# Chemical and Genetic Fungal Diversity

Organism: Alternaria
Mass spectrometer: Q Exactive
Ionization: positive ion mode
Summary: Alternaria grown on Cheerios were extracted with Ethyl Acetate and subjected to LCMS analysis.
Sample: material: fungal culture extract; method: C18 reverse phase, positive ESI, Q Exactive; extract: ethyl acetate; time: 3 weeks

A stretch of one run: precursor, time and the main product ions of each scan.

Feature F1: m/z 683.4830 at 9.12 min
[177.0880, 76]
[195.0989, 23]
[207.0985, 51]
[283.1508, 16]
[467.3848, 68]
[468.3877, 14]
[499.3747, 13]
[543.3650, 5]
[575.3916, 5]
[683.4823, 100]

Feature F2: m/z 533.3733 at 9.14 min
[195.0988, 5]
[497.3955, 100]
[498.3987, 19]
[533.3791, 31]

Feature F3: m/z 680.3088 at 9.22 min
[364.0705, 13]
[412.1558, 34]
[421.1410, 14]
[438.1432, 24]
[440.1878, 13]
[465.1306, 100]
[609.2596, 94]
[610.2624, 19]
[637.2911, 28]
[680.3096, 46]

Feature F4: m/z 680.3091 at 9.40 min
[412.1559, 34]
[421.1411, 12]
[438.1434, 22]
[440.1886, 12]
[465.1309, 100]
[466.1340, 12]
[609.2599, 84]
[610.2629, 18]
[637.2914, 26]
[680.3099, 39]

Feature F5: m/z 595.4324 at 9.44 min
[184.1690, 3]
[317.2080, 58]
[318.2118, 6]
[595.4244, 100]

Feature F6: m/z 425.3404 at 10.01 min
[69.0698, 95]
[81.0698, 23]
[83.0854, 29]
[85.0646, 89]
[95.0854, 28]
[109.1010, 31]
[113.0595, 44]
[173.0957, 22]
[301.2156, 48]
[425.3362, 100]

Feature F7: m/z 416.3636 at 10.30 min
[150.0672, 27]
[151.0750, 100]
[152.0823, 11]
[164.0829, 5]
[177.0905, 4]
[191.1063, 29]
[200.0913, 7]
[398.2680, 6]
[416.3636, 80]

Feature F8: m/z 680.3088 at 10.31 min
[119.0853, 100]
[412.1557, 19]
[421.1426, 6]
[438.1438, 12]
[465.1305, 54]
[466.1339, 7]
[609.2600, 52]
[610.2641, 11]
[637.2907, 15]
[680.3094, 24]

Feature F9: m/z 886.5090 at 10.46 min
[119.0853, 100]
[120.0886, 7]
[133.0645, 7]
[135.0802, 4]
[229.0008, 7]
[427.2499, 34]
[428.2523, 11]

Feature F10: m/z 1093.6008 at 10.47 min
[198.1121, 35]
[412.1546, 48]
[438.1428, 90]
[465.1310, 100]
[467.2114, 37]
[483.2071, 35]
[609.2584, 61]
[680.3085, 72]
[878.4844, 60]
[896.4980, 76]

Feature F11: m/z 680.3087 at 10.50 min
[74.0963, 100]
[412.1560, 12]
[421.1407, 5]
[438.1432, 7]
[465.1308, 35]
[466.1329, 5]
[609.2597, 26]
[610.2628, 6]
[637.2917, 8]
[680.3075, 11]

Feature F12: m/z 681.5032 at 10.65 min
[97.0758, 2]
[207.0987, 17]
[465.1295, 2]
[466.1324, 2]
[497.3953, 27]
[498.3976, 5]
[610.2637, 2]
[681.5035, 100]

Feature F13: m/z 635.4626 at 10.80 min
[163.0361, 10]
[495.4161, 40]
[496.4188, 7]
[635.4622, 100]

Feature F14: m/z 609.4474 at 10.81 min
[163.0361, 27]
[194.1171, 6]
[306.2781, 5]
[328.2599, 7]
[453.3060, 4]
[469.4001, 100]
[470.4033, 13]

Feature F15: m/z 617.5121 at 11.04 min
[67.0542, 25]
[69.0698, 22]
[81.0698, 37]
[83.0854, 22]
[95.0854, 42]
[107.0854, 16]
[109.1011, 24]
[121.1009, 21]
[135.1168, 19]
[617.5185, 100]

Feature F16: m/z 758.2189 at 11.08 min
[91.0572, 46]
[114.0732, 17]
[167.0551, 43]
[225.0425, 21]
[239.0945, 30]
[299.0610, 100]
[300.0616, 15]
[355.0692, 14]
[359.0276, 42]
[429.0873, 14]

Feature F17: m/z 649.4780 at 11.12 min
[177.0519, 13]
[495.4157, 33]
[496.4196, 6]
[537.3160, 2]
[649.4778, 100]

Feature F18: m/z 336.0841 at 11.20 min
[187.9858, 9]
[211.0010, 8]
[229.9589, 100]
[233.9899, 13]
[238.9956, 41]
[257.0069, 10]
[280.0222, 9]
[295.0580, 21]
[313.0681, 43]
[336.0844, 53]

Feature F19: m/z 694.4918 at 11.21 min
[383.1396, 18]
[439.2019, 50]
[495.2646, 100]
[496.2682, 20]
[551.3275, 53]
[552.3312, 10]
[607.3895, 45]
[608.3933, 12]
[663.4518, 49]
[664.4545, 14]

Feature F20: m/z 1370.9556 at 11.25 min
[383.1399, 16]
[439.2023, 47]
[495.2648, 100]
[496.2683, 35]
[551.3275, 45]
[552.3311, 17]
[607.3898, 46]
[608.3929, 21]
[663.4517, 92]
[664.4551, 45]

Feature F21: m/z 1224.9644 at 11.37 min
[282.2787, 8]
[306.2782, 100]
[307.2836, 9]
[324.2887, 36]
[383.1393, 13]
[439.2020, 28]
[495.2645, 61]
[551.3275, 31]
[607.3893, 24]
[663.4512, 19]

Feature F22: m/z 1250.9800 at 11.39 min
[306.2782, 100]
[308.2938, 30]
[324.2885, 27]
[383.1395, 20]
[439.2018, 43]
[495.2645, 76]
[496.2681, 11]
[551.3270, 30]
[607.3890, 22]
[663.4508, 15]

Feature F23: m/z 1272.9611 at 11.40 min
[610.5145, 100]
[611.5179, 20]
[685.4318, 17]

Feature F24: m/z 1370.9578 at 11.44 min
[439.2023, 36]
[495.2647, 100]
[496.2677, 18]
[551.3275, 73]
[552.3319, 16]
[607.3897, 59]
[608.3931, 16]
[663.4517, 97]
[664.4550, 26]
[708.5087, 15]

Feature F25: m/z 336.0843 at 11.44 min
[81.0697, 8]
[187.9849, 8]
[211.0011, 12]
[229.9590, 100]
[233.9898, 11]
[238.9955, 37]
[257.0056, 12]
[295.0579, 21]
[313.0689, 47]
[336.0847, 43]

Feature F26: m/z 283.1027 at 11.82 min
[57.0700, 5]
[69.0698, 6]
[83.0852, 5]
[97.1009, 4]
[177.0884, 14]
[242.0758, 100]
[243.0791, 5]
[283.1025, 10]

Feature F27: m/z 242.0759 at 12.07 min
[106.9504, 100]
[174.9378, 10]
[178.9593, 7]
[184.8887, 7]
[199.1156, 10]
[200.0316, 7]
[200.1173, 34]
[200.2372, 10]
[201.9757, 6]
[242.0758, 50]

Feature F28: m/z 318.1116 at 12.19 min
[236.0578, 4]
[254.0690, 11]
[272.0800, 100]
[273.0839, 6]
[277.0850, 9]
[290.0905, 31]
[295.0957, 40]
[313.1061, 5]
[318.1120, 12]

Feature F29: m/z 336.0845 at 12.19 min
[187.9846, 8]
[211.0009, 9]
[229.9589, 100]
[233.9903, 14]
[238.9952, 30]
[257.0064, 9]
[294.0620, 10]
[295.0584, 29]
[313.0686, 49]
[336.0845, 43]

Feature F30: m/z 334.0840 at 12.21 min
[158.9735, 10]
[252.0302, 7]
[270.0417, 66]
[287.0556, 7]
[288.0522, 76]
[289.0558, 6]
[293.0575, 100]
[294.0628, 8]
[311.0682, 24]
[334.0841, 45]

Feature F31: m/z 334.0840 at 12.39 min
[158.9736, 10]
[252.0303, 7]
[270.0417, 70]
[271.0455, 5]
[288.0522, 79]
[289.0561, 6]
[293.0576, 100]
[294.0651, 9]
[311.0681, 26]
[334.0841, 16]

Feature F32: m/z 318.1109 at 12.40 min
[244.8592, 35]
[253.8800, 34]
[254.8436, 34]
[255.0310, 34]
[272.0799, 55]
[272.8543, 88]
[273.0415, 39]
[276.8962, 29]
[278.0469, 100]
[295.8672, 19]

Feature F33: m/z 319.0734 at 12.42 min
[244.8591, 23]
[254.8434, 23]
[255.0308, 33]
[256.0263, 23]
[272.0797, 21]
[272.8541, 56]
[273.0414, 39]
[274.0369, 26]
[278.0468, 100]
[279.0430, 37]

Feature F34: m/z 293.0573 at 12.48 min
[201.0906, 6]
[213.0907, 5]
[229.0856, 23]
[239.0700, 6]
[257.0802, 100]
[258.0833, 8]
[270.0414, 12]
[275.0907, 37]
[288.0521, 16]
[293.0572, 12]
